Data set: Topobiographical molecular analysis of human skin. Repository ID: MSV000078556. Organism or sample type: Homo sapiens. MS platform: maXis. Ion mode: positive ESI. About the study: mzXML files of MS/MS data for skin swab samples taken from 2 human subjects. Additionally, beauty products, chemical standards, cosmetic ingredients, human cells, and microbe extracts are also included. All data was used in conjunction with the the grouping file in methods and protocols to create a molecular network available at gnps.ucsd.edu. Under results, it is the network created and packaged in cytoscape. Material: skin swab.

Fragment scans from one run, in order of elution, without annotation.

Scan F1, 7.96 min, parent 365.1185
105.0321 [33]
109.0980 [28]
129.0695 [33]
133.0984 [37]
149.0218 [69]
193.1938 [32]
243.0981 [100]
255.2103 [48]
266.0049 [30]
302.2296 [29]

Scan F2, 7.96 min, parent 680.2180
337.1034 [40]
338.1060 [11]
365.1331 [100]
366.1363 [18]
367.1377 [5]

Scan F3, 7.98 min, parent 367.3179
365.1333 [100]

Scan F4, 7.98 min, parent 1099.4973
105.0324 [35]
111.0417 [17]
177.0890 [100]
178.0918 [20]
377.1934 [58]
378.1971 [24]
577.2981 [31]
578.2974 [12]
777.4081 [34]
778.4102 [17]

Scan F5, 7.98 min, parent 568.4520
133.0862 [12]
177.0883 [10]
177.1094 [10]
313.3065 [15]
314.3116 [6]
327.1993 [29]
357.3334 [18]
507.4169 [7]
551.4489 [100]
552.4536 [24]

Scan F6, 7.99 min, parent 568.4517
133.0857 [36]
177.1114 [31]
221.1373 [12]
269.2843 [12]
313.3103 [14]
327.1994 [32]
357.3381 [11]
551.4495 [100]
552.4506 [38]
553.4559 [17]

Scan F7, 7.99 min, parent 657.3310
199.0938 [64]
303.6726 [48]
313.2389 [48]
333.1894 [52]
340.1056 [46]
369.1837 [100]
387.2090 [48]
469.3315 [55]
625.4222 [64]
655.4078 [80]

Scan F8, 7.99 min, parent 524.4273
133.0833 [12]
283.1730 [18]
313.3080 [8]
507.4240 [100]
508.4282 [38]
509.4239 [10]
510.4390 [9]
521.2073 [12]
521.3760 [7]
522.2114 [6]

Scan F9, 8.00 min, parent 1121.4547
177.0879 [83]
255.1566 [64]
545.2357 [48]
599.2818 [48]
745.3380 [68]
799.3861 [100]
800.3683 [57]
1116.5625 [61]
1118.5767 [86]
1119.5333 [46]

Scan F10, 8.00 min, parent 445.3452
95.0885 [24]
109.0689 [20]
122.1023 [19]
158.1008 [22]
159.1148 [21]
273.1833 [32]
409.3422 [25]
425.3353 [29]
427.3551 [100]
428.3649 [28]

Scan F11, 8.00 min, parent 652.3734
105.0330 [9]
177.0891 [28]
178.0948 [7]
201.1114 [12]
313.2346 [18]
337.1011 [100]
338.1062 [22]
377.1928 [16]
378.2007 [8]
513.3402 [12]

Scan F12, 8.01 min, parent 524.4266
133.0838 [15]
177.1093 [15]
283.1731 [16]
313.3087 [10]
357.3321 [8]
507.4210 [100]
508.4289 [29]
509.4260 [14]
521.2062 [6]
522.2146 [5]

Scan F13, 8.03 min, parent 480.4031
105.0304 [12]
133.0826 [9]
141.1113 [5]
177.0895 [97]
178.0931 [13]
179.0924 [6]
239.1479 [20]
341.2643 [8]
463.3963 [100]
464.3995 [34]

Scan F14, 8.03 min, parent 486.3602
105.0331 [62]
141.1109 [92]
215.1425 [68]
225.0762 [62]
268.2632 [62]
345.7016 [68]
392.3102 [68]
427.3568 [73]
453.3518 [100]
466.3342 [73]

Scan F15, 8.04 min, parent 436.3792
113.1321 [7]
133.0829 [23]
195.1225 [23]
231.2082 [8]
239.1498 [6]
261.0571 [7]
397.1727 [8]
419.3694 [100]
420.3715 [29]
421.3768 [8]

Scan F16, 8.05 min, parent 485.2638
95.0884 [61]
109.0647 [54]
111.0440 [54]
141.1121 [95]
177.0853 [100]
178.0894 [73]
193.1218 [100]
465.4123 [59]
466.3829 [78]
469.3545 [59]

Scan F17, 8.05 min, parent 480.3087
105.0337 [15]
177.0885 [100]
178.0936 [14]
239.1458 [11]
283.1737 [12]
337.0946 [10]
341.2611 [18]
463.3972 [19]
464.2988 [10]
464.4078 [11]

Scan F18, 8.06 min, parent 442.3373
107.0806 [77]
121.1004 [100]
159.1072 [67]
161.1249 [80]
253.2145 [77]
277.2034 [77]
277.8625 [73]
399.0745 [70]
427.3559 [87]
432.7187 [77]

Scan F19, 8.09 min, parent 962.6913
143.0837 [68]
200.0037 [59]
231.1947 [78]
277.2333 [65]
337.0910 [100]
437.3383 [62]
541.3677 [70]
559.3851 [89]
915.3171 [68]
960.6390 [65]

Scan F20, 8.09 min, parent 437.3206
125.1351 [48]
131.0799 [46]
145.0931 [52]
158.0657 [48]
175.1092 [46]
195.1246 [98]
197.1293 [69]
213.1240 [100]
237.1622 [65]
254.2090 [50]

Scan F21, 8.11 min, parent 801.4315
276.2279 [6]
313.3207 [8]
365.1303 [29]
366.1368 [19]
437.3342 [9]
459.3214 [100]
460.3229 [51]
461.3266 [11]
485.2802 [8]
799.5297 [7]

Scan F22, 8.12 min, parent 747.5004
124.0787 [55]
127.1470 [33]
133.0832 [100]
169.1997 [45]
173.1480 [37]
177.1080 [57]
275.1748 [30]
333.1930 [42]
743.5872 [49]
745.5449 [72]

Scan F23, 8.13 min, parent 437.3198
105.0647 [67]
109.1030 [75]
123.1219 [70]
137.1354 [67]
189.1255 [92]
201.1272 [65]
205.1537 [100]
225.1628 [57]
231.2082 [75]
253.2178 [57]

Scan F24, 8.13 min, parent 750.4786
123.0488 [11]
133.0852 [17]
179.1470 [11]
337.1044 [15]
377.2085 [11]
459.3211 [13]
745.5233 [12]
747.5280 [62]
748.0325 [100]
748.5370 [37]

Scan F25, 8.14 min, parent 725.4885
117.0876 [30]
133.0842 [100]
337.1005 [85]
365.1350 [74]
381.1190 [29]
414.2880 [25]
482.2635 [32]
722.3198 [62]
723.4679 [26]
723.5211 [28]

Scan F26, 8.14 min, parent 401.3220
101.0935 [41]
105.0332 [39]
107.0835 [58]
158.0758 [34]
159.0747 [41]
161.0997 [58]
257.1934 [42]
291.2690 [100]
386.3202 [34]
399.3071 [73]

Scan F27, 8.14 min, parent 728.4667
133.0838 [14]
221.1345 [10]
333.1822 [9]
337.1010 [15]
338.1079 [9]
365.1313 [20]
716.9996 [13]
725.5203 [100]
726.0190 [84]
726.5207 [61]

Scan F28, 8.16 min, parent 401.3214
105.0678 [24]
149.1298 [24]
175.1102 [39]
201.1611 [25]
248.2470 [32]
291.2663 [86]
292.2677 [30]
300.1707 [27]
383.3347 [71]
399.3057 [100]

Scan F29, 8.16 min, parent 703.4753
131.0701 [5]
133.0843 [12]
163.0744 [6]
177.1079 [7]
365.1334 [100]
366.1384 [12]
700.4708 [5]
701.4942 [4]

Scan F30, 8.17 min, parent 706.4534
365.1340 [100]
366.1362 [26]
703.5062 [34]
704.0079 [25]
704.5099 [16]

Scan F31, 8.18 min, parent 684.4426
117.0888 [9]
133.0841 [19]
337.1027 [7]
366.1376 [11]
367.1430 [8]
672.9747 [9]
673.4710 [8]
681.4929 [100]
681.9936 [83]
682.4951 [43]

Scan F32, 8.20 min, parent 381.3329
109.1001 [36]
125.1316 [39]
133.0987 [39]
134.1014 [40]
137.1302 [34]
145.0991 [100]
147.1147 [37]
159.1127 [61]
165.1584 [32]
213.1611 [31]

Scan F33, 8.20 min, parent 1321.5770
177.0887 [92]
178.0911 [34]
377.1927 [100]
745.3466 [47]
945.4418 [46]
999.4834 [29]
1000.4941 [28]
1316.6869 [44]
1317.6775 [62]
1318.6809 [56]

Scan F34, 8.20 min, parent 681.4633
133.0832 [7]
337.1034 [52]
338.1042 [12]
365.1334 [100]
366.1363 [27]
672.9744 [4]

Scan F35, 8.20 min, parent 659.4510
102.0663 [55]
133.0831 [100]
166.0863 [31]
177.1107 [82]
178.1109 [30]
221.1346 [50]
365.1360 [39]
421.2415 [32]
467.3686 [29]
651.4679 [43]

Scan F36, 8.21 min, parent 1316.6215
106.0340 [15]
177.0888 [100]
178.0906 [15]
255.1599 [20]
377.1950 [93]
378.1961 [27]
401.2067 [22]
745.3372 [18]
945.4446 [17]
1200.6138 [15]

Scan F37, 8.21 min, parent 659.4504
102.0670 [34]
133.0857 [90]
146.0935 [22]
177.1102 [78]
377.2109 [24]
467.3728 [43]
650.9636 [100]
651.4693 [31]
651.9691 [43]
655.4554 [25]

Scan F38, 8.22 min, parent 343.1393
105.0313 [58]
106.0329 [5]
123.0445 [5]
133.0838 [5]
163.0736 [100]
164.0761 [18]
165.0725 [6]
326.3083 [5]
329.1445 [5]
341.2580 [6]

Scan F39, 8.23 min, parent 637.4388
124.0778 [39]
133.0833 [100]
177.1112 [52]
357.2861 [27]
628.9575 [77]
629.4550 [95]
629.9547 [53]
632.9501 [26]
634.4627 [41]
635.4417 [61]

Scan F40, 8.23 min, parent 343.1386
105.0313 [45]
106.0362 [9]
163.0735 [100]
164.0775 [12]
341.2587 [4]

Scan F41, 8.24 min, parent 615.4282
102.0653 [22]
133.0839 [100]
175.0935 [21]
177.1101 [44]
221.1329 [32]
525.2846 [20]
606.9392 [70]
607.4409 [50]
607.9413 [26]
613.4653 [20]

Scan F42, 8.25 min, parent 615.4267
102.0676 [28]
133.0833 [68]
177.1096 [36]
415.2718 [19]
480.8001 [20]
606.9423 [100]
607.4388 [73]
607.9455 [27]
609.4160 [21]
610.4244 [18]

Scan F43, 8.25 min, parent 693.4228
211.0935 [58]
227.1266 [90]
228.1285 [62]
397.2184 [56]
398.2233 [100]
415.2288 [48]
416.2283 [63]
654.4610 [89]
655.4667 [62]
691.4459 [81]

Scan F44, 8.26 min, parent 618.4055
133.0831 [15]
177.1075 [19]
606.9406 [19]
607.4397 [19]
607.9492 [11]
609.4116 [9]
609.9161 [9]
615.4520 [76]
615.9565 [100]
616.4570 [80]

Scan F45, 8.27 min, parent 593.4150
102.0680 [38]
124.0801 [22]
133.0840 [63]
146.0924 [26]
177.1107 [30]
377.2137 [20]
584.9251 [100]
585.4271 [74]
585.9293 [34]
586.4368 [27]

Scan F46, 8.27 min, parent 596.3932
133.0835 [17]
199.1189 [5]
584.9255 [22]
585.4263 [21]
585.9252 [8]
587.4029 [12]
587.9078 [6]
593.4382 [100]
593.9412 [81]
594.4438 [39]

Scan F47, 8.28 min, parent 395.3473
91.0544 [100]
111.1132 [60]
133.0982 [68]
139.1514 [79]
173.1311 [62]
177.0871 [96]
195.1208 [62]
241.1906 [55]
255.2036 [62]
297.2600 [53]

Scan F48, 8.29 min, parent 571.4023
133.0842 [25]
210.1212 [13]
365.1331 [14]
423.3613 [15]
562.9171 [100]
563.4153 [83]
563.9233 [24]
565.3884 [41]
565.8890 [15]
569.4380 [15]

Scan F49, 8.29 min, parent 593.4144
124.0786 [27]
133.0842 [83]
211.0849 [28]
221.1325 [29]
251.1213 [35]
577.4821 [30]
584.9266 [100]
585.4281 [50]
585.9271 [28]
591.4044 [40]

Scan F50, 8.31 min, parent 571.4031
133.0863 [66]
177.1081 [28]
337.0978 [23]
365.1263 [21]
436.7812 [23]
554.3743 [19]
562.9112 [100]
563.4127 [83]
563.9166 [40]
565.3915 [40]

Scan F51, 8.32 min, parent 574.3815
133.0861 [26]
221.1294 [18]
337.0984 [25]
377.2103 [21]
562.9107 [40]
563.4094 [24]
565.9053 [23]
571.4257 [68]
571.9277 [100]
572.4233 [55]

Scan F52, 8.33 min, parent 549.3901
133.0839 [22]
177.1127 [10]
227.1260 [10]
415.2565 [9]
511.3939 [14]
540.9005 [100]
541.4046 [58]
541.9002 [26]
543.3740 [21]
543.8771 [23]

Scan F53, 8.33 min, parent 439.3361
95.0477 [60]
105.0677 [80]
107.0826 [58]
109.0626 [55]
119.0827 [75]
149.0930 [100]
161.1324 [50]
199.1486 [80]
287.1555 [47]
422.3429 [50]

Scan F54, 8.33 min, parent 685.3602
105.0319 [100]
111.0440 [46]
177.0892 [100]
193.1190 [35]
341.2619 [40]
367.1343 [49]
383.2156 [37]
401.2344 [37]
519.3934 [37]
526.4377 [37]

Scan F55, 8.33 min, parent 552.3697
133.0850 [24]
540.9025 [45]
541.4011 [50]
541.9048 [21]
542.4011 [13]
543.3779 [25]
543.8792 [15]
549.4133 [100]
549.9153 [96]
550.4142 [36]

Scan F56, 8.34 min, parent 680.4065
105.0324 [10]
177.0875 [20]
337.1028 [42]
338.1080 [8]
341.2659 [10]
342.2723 [9]
365.1340 [100]
366.1350 [26]
541.3696 [5]
663.4179 [6]

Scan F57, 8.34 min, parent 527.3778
124.0797 [8]
133.0829 [10]
377.2200 [7]
392.7496 [15]
518.8868 [100]
519.3880 [77]
519.8906 [26]
520.3842 [12]
521.3640 [32]
521.8660 [25]

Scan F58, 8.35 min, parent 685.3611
105.0293 [100]
106.0379 [39]
177.0878 [39]
345.1235 [45]
365.1332 [97]
401.2281 [55]
649.4626 [49]
653.4837 [38]
681.4243 [48]
683.4292 [41]

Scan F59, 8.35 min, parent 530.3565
133.0849 [17]
144.0751 [12]
518.8873 [53]
519.3903 [83]
519.8880 [30]
520.3901 [13]
521.3652 [26]
527.3986 [100]
527.9028 [54]
528.4013 [38]

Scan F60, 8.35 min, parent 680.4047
105.0305 [12]
111.0423 [8]
177.0886 [35]
337.1007 [48]
338.1010 [9]
341.2681 [13]
365.1324 [100]
366.1391 [19]
377.1929 [17]
541.3713 [9]
